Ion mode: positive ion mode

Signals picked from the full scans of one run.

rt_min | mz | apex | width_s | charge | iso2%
4.41 | 559.064 | 2.0e1 | 3 | - | -
4.41 | 720.095 | 1.0e1 | 5 | - | -
4.42 | 1412.401 | 4.9e1 | 2 | - | -
4.42 | 841.135 | 4.7e1 | 4 | - | -
4.42 | 219.108 | 3.7e1 | 3 | - | -
4.42 | 801.193 | 3.7e1 | 4 | - | -
4.42 | 785.192 | 3.2e1 | 4 | - | -
4.42 | 676.107 | 1.0e1 | 3 | - | -
4.43 | 786.186 | 2.6e1 | 5 | - | -
4.43 | 651.622 | 2.2e1 | 3 | - | -
4.43 | 682.090 | 9.6e0 | 4 | - | -
4.44 | 579.176 | 3.9e1 | 8 | - | -
4.44 | 421.066 | 1.7e1 | 5 | - | -
4.44 | 158.010 | 1.7e1 | 2 | - | -
4.44 | 159.970 | 1.2e1 | 3 | - | -
4.44 | 843.164 | 1.0e1 | 5 | - | -
4.46 | 154.993 | 1.1e1 | 4 | - | -
4.46 | 565.156 | 2.2e1 | 6 | - | -
4.46 | 197.129 | 1.0e1 | 3 | - | -
4.47 | 611.166 | 4.1e1 | 8 | - | -
4.47 | 100.512 | 1.1e1 | 9 | - | -
4.48 | 339.076 | 1.3e1 | 4 | - | -
4.49 | 737.421 | 1.5e1 | 3 | - | -
4.49 | 112.961 | 1.4e1 | 2 | - | -
4.51 | 801.228 | 3.6e1 | 4 | - | -
4.51 | 112.017 | 1.8e1 | 7 | - | -
4.51 | 236.949 | 9.1e0 | 3 | - | -
4.52 | 158.006 | 2.4e1 | 8 | - | -
4.52 | 114.972 | 1.3e1 | 4 | - | -
4.52 | 653.144 | 4.7e1 | 3 | - | -
4.52 | 332.223 | 1.9e1 | 3 | - | -
4.52 | 154.999 | 1.1e1 | 3 | - | -
4.53 | 626.183 | 4.8e1 | 4 | - | -
4.53 | 115.971 | 1.6e1 | 4 | - | -
4.53 | 110.023 | 1.4e1 | 3 | - | -
4.53 | 143.966 | 1.0e1 | 6 | - | -
4.54 | 279.175 | 4.7e1 | 3 | - | -
4.54 | 145.934 | 1.2e1 | 11 | - | -
4.55 | 114.976 | 1.1e1 | 4 | - | -
4.56 | 594.163 | 1.3e1 | 4 | - | -
4.57 | 609.196 | 2.0e1 | 4 | - | -
4.57 | 423.138 | 1.6e1 | 4 | - | -
4.58 | 186.960 | 3.6e1 | 7 | - | -
4.58 | 771.693 | 1.3e1 | 2 | 3 | -
4.59 | 156.972 | 9.4e0 | 4 | - | -
4.60 | 128.956 | 4.8e1 | 36 | - | -
4.60 | 112.018 | 1.9e1 | 20 | - | -
4.62 | 163.140 | 2.6e1 | 4 | - | -
4.62 | 370.247 | 2.3e1 | 3 | - | -
4.62 | 110.022 | 1.2e1 | 10 | - | -
4.63 | 347.178 | 4.6e1 | 3 | - | -
4.63 | 611.173 | 2.2e1 | 4 | - | -
4.63 | 437.993 | 2.0e1 | 3 | - | -
4.63 | 172.003 | 1.2e1 | 7 | - | -
4.64 | 607.165 | 1.2e1 | 4 | - | -
4.64 | 102.015 | 1.0e1 | 14 | - | -
4.64 | 114.973 | 9.9e0 | 5 | - | -
4.65 | 169.988 | 1.0e1 | 6 | - | -
4.66 | 145.938 | 1.0e1 | 5 | - | -
4.67 | 609.184 | 3.8e1 | 3 | - | -
4.67 | 158.004 | 1.7e1 | 5 | - | -
4.67 | 112.962 | 9.3e0 | 5 | - | -
4.68 | 100.511 | 1.0e1 | 10 | - | -
4.71 | 577.154 | 2.7e1 | 5 | - | -
4.72 | 754.273 | 1.3e1 | 4 | - | -
4.73 | 115.975 | 1.2e1 | 5 | - | -
4.74 | 831.251 | 4.2e1 | 2 | - | -
4.74 | 143.963 | 1.0e1 | 5 | - | -
4.75 | 156.978 | 1.4e1 | 6 | - | -
4.75 | 177.058 | 1.1e1 | 4 | - | -
4.78 | 111.989 | 1.8e1 | 6 | - | -
4.79 | 186.963 | 3.3e1 | 14 | - | -
4.80 | 139.990 | 1.2e1 | 6 | - | -
4.82 | 207.071 | 5.0e1 | 5 | - | -
4.82 | 758.367 | 2.2e1 | 2 | - | -
4.83 | 375.011 | 4.6e1 | 3 | - | -
4.83 | 207.073 | 3.3e1 | 3 | - | -
4.83 | 758.023 | 2.3e1 | 2 | - | -
4.83 | 159.972 | 1.2e1 | 9 | - | -
4.85 | 855.149 | 5.1e1 | 4 | - | -
4.85 | 854.150 | 4.9e1 | 3 | - | -
4.85 | 195.072 | 2.3e1 | 3 | - | -
4.86 | 678.092 | 2.9e1 | 4 | 1 | -
4.86 | 813.189 | 2.5e1 | 4 | 1 | -
4.86 | 815.205 | 2.0e1 | 3 | - | -
4.86 | 798.693 | 1.5e1 | 5 | - | -
4.87 | 1597.352 | 1.5e1 | 3 | - | -
4.87 | 115.969 | 1.4e1 | 5 | - | -
4.88 | 775.215 | 5.0e1 | 2 | - | -
4.88 | 797.673 | 2.6e1 | 4 | 2 | -
4.89 | 158.009 | 2.8e1 | 18 | - | -
4.89 | 414.067 | 2.1e1 | 4 | - | -
4.90 | 186.960 | 3.9e1 | 18 | - | -
4.90 | 626.183 | 1.1e1 | 5 | - | -
4.90 | 130.011 | 1.3e1 | 5 | - | -
4.91 | 114.974 | 1.4e1 | 5 | - | -
4.91 | 102.016 | 9.7e0 | 7 | - | -
4.92 | 851.263 | 2.3e1 | 4 | - | -
4.92 | 111.985 | 1.8e1 | 10 | - | -
4.92 | 658.202 | 1.1e1 | 3 | - | -
4.94 | 577.158 | 3.9e1 | 13 | - | -
4.95 | 225.081 | 2.1e1 | 3 | - | -
4.95 | 145.930 | 1.1e1 | 5 | - | -
4.96 | 595.170 | 4.3e1 | 10 | - | -
4.96 | 100.509 | 1.1e1 | 5 | - | -
4.96 | 581.152 | 2.7e1 | 5 | - | -
4.96 | 355.125 | 2.3e1 | 4 | 1 | -
4.97 | 149.957 | 1.1e1 | 5 | - | -
4.98 | 182.198 | 4.4e1 | 4 | - | -
4.98 | 115.971 | 1.3e1 | 6 | - | -
4.98 | 159.972 | 1.0e1 | 2 | - | -
4.99 | 672.200 | 2.8e1 | 5 | - | -
4.99 | 700.205 | 2.2e1 | 3 | - | -
4.99 | 772.238 | 1.7e1 | 5 | - | -
4.99 | 110.019 | 1.6e1 | 10 | - | -
4.99 | 171.996 | 1.6e1 | 6 | - | -
4.99 | 534.218 | 1.0e1 | 3 | - | -
5.00 | 976.340 | 1.4e1 | 4 | - | -
5.01 | 110.022 | 1.5e1 | 7 | - | -
5.01 | 112.962 | 1.3e1 | 5 | - | -
5.01 | 100.512 | 1.0e1 | 17 | - | -
5.01 | 169.989 | 1.2e1 | 5 | - | -
5.02 | 209.156 | 2.7e1 | 3 | - | -
5.02 | 371.208 | 1.6e1 | 2 | - | -
5.03 | 102.018 | 1.4e1 | 9 | - | -
5.03 | 649.246 | 9.1e0 | 3 | - | -
5.04 | 141.964 | 4.2e1 | 78 | - | -
5.05 | 331.090 | 2.3e1 | 5 | - | -
5.05 | 156.973 | 1.0e1 | 4 | - | -
5.06 | 655.190 | 5.1e1 | 3 | - | -
5.06 | 236.945 | 9.1e0 | 11 | - | -
5.07 | 145.932 | 1.1e1 | 9 | - | -
5.07 | 158.006 | 2.2e1 | 8 | - | -
5.08 | 139.993 | 1.0e1 | 7 | - | -
5.10 | 114.977 | 1.1e1 | 7 | - | -
5.11 | 351.074 | 1.5e1 | 6 | - | -
5.14 | 802.251 | 2.6e1 | 4 | - | -
5.14 | 595.165 | 2.5e1 | 3 | - | -
5.14 | 112.969 | 1.2e1 | 4 | - | -
5.15 | 594.274 | 4.0e1 | 9 | - | -
5.15 | 393.217 | 1.8e1 | 4 | - | -
5.16 | 130.013 | 1.2e1 | 15 | - | -
5.16 | 817.221 | 1.0e1 | 4 | - | -
5.17 | 639.211 | 4.2e1 | 4 | - | -
5.17 | 112.018 | 2.4e1 | 12 | - | -
5.17 | 115.970 | 1.6e1 | 17 | - | -
5.18 | 799.171 | 1.5e1 | 4 | - | -
5.19 | 607.173 | 1.4e1 | 4 | - | -
5.20 | 503.201 | 4.6e1 | 4 | - | -
5.20 | 169.980 | 1.5e1 | 11 | - | -
5.20 | 172.004 | 1.0e1 | 3 | - | -
5.21 | 111.985 | 2.1e1 | 4 | - | -
5.22 | 424.128 | 1.3e1 | 3 | - | -
5.22 | 172.000 | 1.1e1 | 6 | - | -
5.22 | 786.234 | 1.0e1 | 6 | - | -
5.26 | 114.972 | 1.1e1 | 3 | - | -
5.29 | 546.046 | 2.2e1 | 4 | - | -
5.29 | 631.116 | 1.4e1 | 3 | - | -
5.29 | 525.139 | 3.1e1 | 4 | - | -
5.29 | 117.937 | 1.3e1 | 6 | - | -
5.30 | 1040.194 | 3.8e1 | 4 | - | -
5.30 | 525.132 | 3.5e1 | 3 | - | -
5.30 | 1533.339 | 1.3e1 | 2 | - | -
5.30 | 469.052 | 1.1e1 | 6 | - | -
5.30 | 605.082 | 1.1e1 | 4 | - | -
5.31 | 141.964 | 3.8e1 | 8 | - | -
5.31 | 589.095 | 2.7e1 | 4 | - | -
5.34 | 351.077 | 2.1e1 | 3 | - | -
5.35 | 133.105 | 2.2e1 | 3 | - | -
5.35 | 110.021 | 1.6e1 | 9 | - | -
5.35 | 801.225 | 1.5e1 | 4 | - | -
5.35 | 266.068 | 1.4e1 | 3 | - | -
5.36 | 112.021 | 2.0e1 | 3 | - | -
5.36 | 182.988 | 1.1e1 | 5 | - | -
5.38 | 186.961 | 3.4e1 | 13 | - | -
5.38 | 115.966 | 1.7e1 | 10 | - | -
5.39 | 172.002 | 1.5e1 | 6 | - | -
5.40 | 130.013 | 1.6e1 | 8 | - | -
5.40 | 126.961 | 1.0e1 | 5 | - | -
5.40 | 520.247 | 2.1e1 | 7 | - | -
5.41 | 112.962 | 1.2e1 | 9 | - | -
5.43 | 867.288 | 1.2e1 | 3 | - | -
5.44 | 115.969 | 2.0e1 | 8 | - | -
5.45 | 158.009 | 2.2e1 | 6 | - | -
5.45 | 186.964 | 4.1e1 | 21 | - | -
5.45 | 111.989 | 2.3e1 | 14 | - | -
5.45 | 100.508 | 1.2e1 | 12 | - | -
5.46 | 491.126 | 2.0e1 | 3 | - | -
5.46 | 660.215 | 1.0e1 | 3 | - | -
5.48 | 158.005 | 2.3e1 | 7 | - | -
5.50 | 156.970 | 1.2e1 | 5 | - | -
5.50 | 141.963 | 3.3e1 | 9 | - | -
5.51 | 331.088 | 5.0e1 | 4 | 1 | -
5.51 | 771.230 | 2.1e1 | 6 | - | -
5.52 | 491.130 | 2.4e1 | 5 | - | -
5.52 | 171.994 | 1.5e1 | 12 | - | -
5.52 | 145.935 | 1.4e1 | 7 | - | -
5.52 | 102.014 | 1.0e1 | 4 | - | -
5.53 | 722.219 | 2.4e1 | 3 | - | -
5.53 | 790.146 | 1.6e1 | 3 | - | -
5.53 | 641.202 | 1.2e1 | 7 | - | -
5.54 | 177.060 | 1.8e1 | 4 | - | -
5.54 | 718.229 | 1.6e1 | 4 | - | -
5.55 | 761.212 | 2.4e1 | 4 | - | -
5.56 | 802.240 | 2.3e1 | 2 | - | -
5.57 | 793.214 | 1.1e1 | 5 | - | -
5.58 | 112.963 | 1.3e1 | 8 | - | -
5.59 | 111.985 | 2.4e1 | 17 | - | -
5.60 | 241.893 | 1.0e1 | 9 | - | -
5.61 | 110.019 | 1.9e1 | 7 | - | -
5.61 | 186.962 | 4.4e1 | 14 | - | -
5.61 | 112.019 | 2.3e1 | 17 | - | -
5.61 | 143.045 | 9.1e0 | 6 | - | -
5.62 | 102.017 | 1.1e1 | 7 | - | -
5.63 | 172.000 | 1.4e1 | 6 | - | -
5.63 | 111.523 | 9.1e0 | 23 | - | -
5.65 | 599.318 | 3.1e1 | 4 | - | -
5.65 | 117.966 | 9.3e0 | 3 | - | -
5.66 | 563.283 | 1.1e1 | 4 | - | -
5.67 | 158.008 | 2.8e1 | 9 | - | -
5.67 | 100.510 | 1.2e1 | 8 | - | -
5.68 | 114.971 | 1.6e1 | 7 | - | -
5.68 | 182.994 | 9.9e0 | 4 | - | -
5.69 | 405.134 | 2.4e1 | 3 | - | -
5.72 | 493.141 | 3.3e1 | 5 | - | -
5.73 | 130.012 | 1.2e1 | 6 | - | -
5.76 | 111.991 | 2.3e1 | 3 | - | -
5.77 | 213.151 | 3.3e1 | 4 | - | -
5.77 | 102.016 | 1.2e1 | 6 | - | -
5.78 | 110.021 | 1.8e1 | 39 | - | -
5.78 | 112.968 | 1.3e1 | 5 | - | -
5.78 | 330.082 | 1.0e1 | 4 | - | -
5.82 | 112.963 | 1.5e1 | 9 | - | -
5.82 | 159.973 | 1.4e1 | 6 | - | -
5.83 | 754.258 | 2.6e1 | 3 | - | -
5.83 | 219.107 | 1.7e1 | 3 | - | -
5.83 | 145.935 | 1.5e1 | 4 | - | -
5.86 | 141.962 | 3.9e1 | 20 | - | -
5.86 | 227.032 | 2.6e1 | 3 | - | -
5.86 | 111.988 | 2.3e1 | 6 | - | -
5.89 | 156.973 | 1.0e1 | 6 | - | -
5.90 | 329.988 | 3.4e1 | 3 | - | -
5.90 | 121.032 | 2.1e1 | 5 | - | -
5.91 | 159.970 | 1.7e1 | 5 | - | -
5.92 | 831.261 | 1.1e1 | 5 | - | -
5.92 | 102.014 | 1.1e1 | 10 | - | -
5.93 | 527.171 | 1.5e1 | 5 | - | -
5.93 | 115.968 | 1.4e1 | 5 | - | -
5.94 | 689.210 | 1.8e1 | 5 | - | -
5.96 | 130.013 | 1.5e1 | 8 | - | -
5.96 | 1463.961 | 1.1e1 | 5 | - | -
5.96 | 171.997 | 1.1e1 | 6 | - | -
5.98 | 141.968 | 2.6e1 | 3 | - | -
5.99 | 687.200 | 1.3e1 | 3 | - | -
6.00 | 159.972 | 1.4e1 | 7 | - | -
6.00 | 186.962 | 4.6e1 | 10 | - | -
6.00 | 154.995 | 1.3e1 | 8 | - | -
6.00 | 114.972 | 1.2e1 | 13 | - | -
6.01 | 112.968 | 1.3e1 | 4 | - | -
6.01 | 1123.270 | 1.2e1 | 4 | - | -
6.01 | 111.523 | 1.1e1 | 16 | - | -
6.02 | 182.980 | 1.1e1 | 5 | - | -
6.05 | 631.167 | 2.0e1 | 3 | - | -
6.05 | 701.204 | 1.9e1 | 4 | - | -
6.05 | 115.968 | 1.6e1 | 3 | - | -
6.05 | 130.009 | 1.4e1 | 4 | - | -
6.05 | 149.958 | 1.1e1 | 8 | - | -
6.08 | 659.204 | 5.1e1 | 3 | - | -
6.08 | 145.931 | 1.2e1 | 2 | - | -
6.10 | 171.997 | 1.5e1 | 2 | - | -
6.11 | 317.092 | 1.4e1 | 2 | - | -
6.11 | 159.968 | 1.2e1 | 5 | - | -
6.11 | 117.939 | 1.0e1 | 3 | - | -
6.11 | 829.293 | 9.6e0 | 3 | - | -
6.11 | 169.981 | 2.0e1 | 8 | - | -
6.12 | 114.975 | 1.2e1 | 4 | - | -
6.13 | 112.962 | 1.5e1 | 5 | - | -
6.13 | 115.971 | 1.5e1 | 4 | - | -
6.13 | 630.143 | 1.1e1 | 3 | - | -
6.14 | 159.971 | 1.2e1 | 6 | - | -
6.15 | 156.969 | 1.2e1 | 5 | - | -
6.15 | 691.214 | 1.2e1 | 4 | - | -
6.16 | 130.011 | 1.3e1 | 17 | - | -
6.18 | 102.016 | 1.3e1 | 8 | - | -
6.21 | 169.986 | 1.8e1 | 3 | - | -
6.22 | 158.007 | 2.5e1 | 12 | - | -
6.22 | 139.991 | 1.5e1 | 5 | - | -
6.22 | 111.986 | 2.5e1 | 10 | - | -
6.23 | 761.244 | 1.0e1 | 2 | - | -
6.24 | 186.965 | 4.6e1 | 2 | - | -
6.24 | 154.996 | 1.9e1 | 6 | - | -
6.26 | 114.970 | 1.3e1 | 12 | - | -
6.29 | 186.962 | 4.6e1 | 3 | - | -
6.29 | 287.061 | 1.0e1 | 4 | - | -
6.32 | 179.148 | 5.1e1 | 4 | - | -
6.32 | 161.136 | 3.1e1 | 3 | - | -
6.32 | 143.963 | 1.1e1 | 5 | - | -
6.33 | 158.005 | 2.2e1 | 9 | - | -
6.34 | 111.988 | 1.5e1 | 6 | - | -
6.35 | 145.934 | 1.7e1 | 13 | - | -
6.37 | 186.962 | 4.5e1 | 10 | - | -
6.40 | 779.237 | 5.2e1 | 2 | 1 | -
6.40 | 817.203 | 4.1e1 | 3 | - | -
6.40 | 806.209 | 3.7e1 | 2 | 2 | -
6.40 | 255.216 | 3.2e1 | 4 | - | -
6.40 | 743.228 | 3.0e1 | 3 | - | -
6.40 | 417.084 | 2.7e1 | 3 | - | -
6.40 | 130.015 | 1.4e1 | 5 | - | -
6.40 | 479.143 | 1.2e1 | 3 | - | -
6.41 | 177.057 | 3.3e1 | 5 | - | -
6.41 | 1540.482 | 2.8e1 | 3 | - | -
6.41 | 281.233 | 2.7e1 | 3 | - | -
6.41 | 833.179 | 2.4e1 | 3 | - | -
6.41 | 877.161 | 1.3e1 | 3 | - | -
6.41 | 282.232 | 1.2e1 | 3 | - | -
6.42 | 177.063 | 4.3e1 | 4 | - | -
6.42 | 184.978 | 1.1e1 | 4 | - | -
6.43 | 117.939 | 1.2e1 | 4 | - | -
6.44 | 111.988 | 2.2e1 | 7 | - | -
6.44 | 169.982 | 2.2e1 | 6 | - | -
6.44 | 114.975 | 1.0e1 | 4 | - | -
6.48 | 419.106 | 4.3e1 | 3 | - | -
6.48 | 102.015 | 1.4e1 | 5 | - | -
6.48 | 100.511 | 1.1e1 | 5 | - | -
6.49 | 405.114 | 1.1e1 | 3 | - | -
6.52 | 117.943 | 9.3e0 | 3 | - | -
6.53 | 182.981 | 1.8e1 | 8 | - | -
6.53 | 111.520 | 1.2e1 | 10 | - | -
6.53 | 114.970 | 1.1e1 | 3 | - | -
6.56 | 141.962 | 3.8e1 | 16 | - | -
6.56 | 115.972 | 1.4e1 | 4 | - | -
6.56 | 130.013 | 1.3e1 | 5 | - | -
6.58 | 102.013 | 9.4e0 | 4 | - | -
6.59 | 100.509 | 1.2e1 | 7 | - | -
6.60 | 154.993 | 1.9e1 | 4 | - | -
6.60 | 149.961 | 1.3e1 | 3 | - | -
6.61 | 145.931 | 1.3e1 | 3 | - | -
6.62 | 186.962 | 5.0e1 | 7 | - | -
6.62 | 800.302 | 2.1e1 | 2 | - | -
6.62 | 140.996 | 9.1e0 | 5 | - | -
6.63 | 549.313 | 5.0e1 | 4 | - | -
6.63 | 102.019 | 1.2e1 | 3 | - | -
6.65 | 111.983 | 2.5e1 | 7 | - | -
6.66 | 156.973 | 1.7e1 | 5 | - | -
6.66 | 111.524 | 1.1e1 | 4 | - | -
6.69 | 130.009 | 1.7e1 | 4 | - | -
6.72 | 145.936 | 1.5e1 | 5 | - | -
6.73 | 102.019 | 1.0e1 | 5 | - | -
6.74 | 114.973 | 1.4e1 | 4 | - | -
6.75 | 557.169 | 3.0e1 | 3 | - | -
6.75 | 159.972 | 1.1e1 | 5 | - | -
6.77 | 112.018 | 3.1e1 | 66 | - | -
6.77 | 158.007 | 2.2e1 | 12 | - | -
6.77 | 171.998 | 1.8e1 | 4 | - | -
6.79 | 258.899 | 9.1e0 | 5 | - | -
6.81 | 169.979 | 1.8e1 | 13 | - | -
6.83 | 182.983 | 1.3e1 | 4 | - | -
6.85 | 100.508 | 1.3e1 | 9 | - | -
6.86 | 145.934 | 1.4e1 | 5 | - | -
6.88 | 154.996 | 1.9e1 | 3 | - | -
6.90 | 184.986 | 9.7e0 | 4 | - | -
6.91 | 100.511 | 2.2e1 | 21 | - | -
6.93 | 111.521 | 1.5e1 | 10 | - | -
6.94 | 186.961 | 5.2e1 | 17 | - | -
6.98 | 143.965 | 1.3e1 | 13 | - | -
6.98 | 114.971 | 1.4e1 | 4 | - | -
6.99 | 241.891 | 1.6e1 | 11 | - | -
6.99 | 145.933 | 1.2e1 | 8 | - | -
6.99 | 616.283 | 1.1e1 | 6 | - | -
7.00 | 563.294 | 1.3e1 | 4 | 1 | -
7.01 | 557.179 | 1.9e1 | 4 | - | -
7.01 | 600.327 | 1.5e1 | 4 | - | -
7.02 | 557.172 | 1.8e1 | 4 | - | -
7.02 | 498.151 | 1.6e1 | 3 | - | -
7.03 | 139.992 | 1.6e1 | 6 | - | -
7.04 | 159.970 | 1.4e1 | 24 | - | -
7.07 | 430.000 | 1.3e1 | 5 | - | -
7.07 | 182.976 | 1.3e1 | 5 | - | -
7.08 | 714.075 | 1.9e1 | 2 | - | -
7.09 | 111.986 | 2.8e1 | 33 | - | -
7.09 | 184.992 | 1.1e1 | 9 | - | -
7.11 | 141.964 | 4.3e1 | 53 | - | -
7.13 | 114.974 | 1.1e1 | 9 | - | -
7.15 | 169.988 | 1.6e1 | 4 | - | -
7.15 | 235.177 | 3.0e1 | 4 | - | -
7.15 | 301.080 | 2.6e1 | 4 | - | -
7.15 | 267.073 | 2.4e1 | 3 | - | -
7.15 | 133.105 | 2.3e1 | 3 | - | -
7.16 | 360.280 | 4.7e1 | 3 | - | -
7.16 | 159.120 | 4.3e1 | 3 | - | -
7.16 | 708.373 | 2.6e1 | 2 | - | -
7.16 | 424.156 | 2.1e1 | 4 | - | -
7.16 | 382.157 | 1.9e1 | 3 | - | -
7.16 | 362.138 | 1.3e1 | 3 | - | -
7.16 | 121.102 | 1.1e1 | 2 | - | -
7.17 | 307.088 | 4.3e1 | 5 | - | -
7.17 | 374.299 | 4.1e1 | 3 | - | -
7.20 | 557.170 | 2.6e1 | 3 | 1 | -
7.20 | 115.968 | 1.9e1 | 10 | - | -
7.20 | 130.010 | 1.3e1 | 6 | - | -
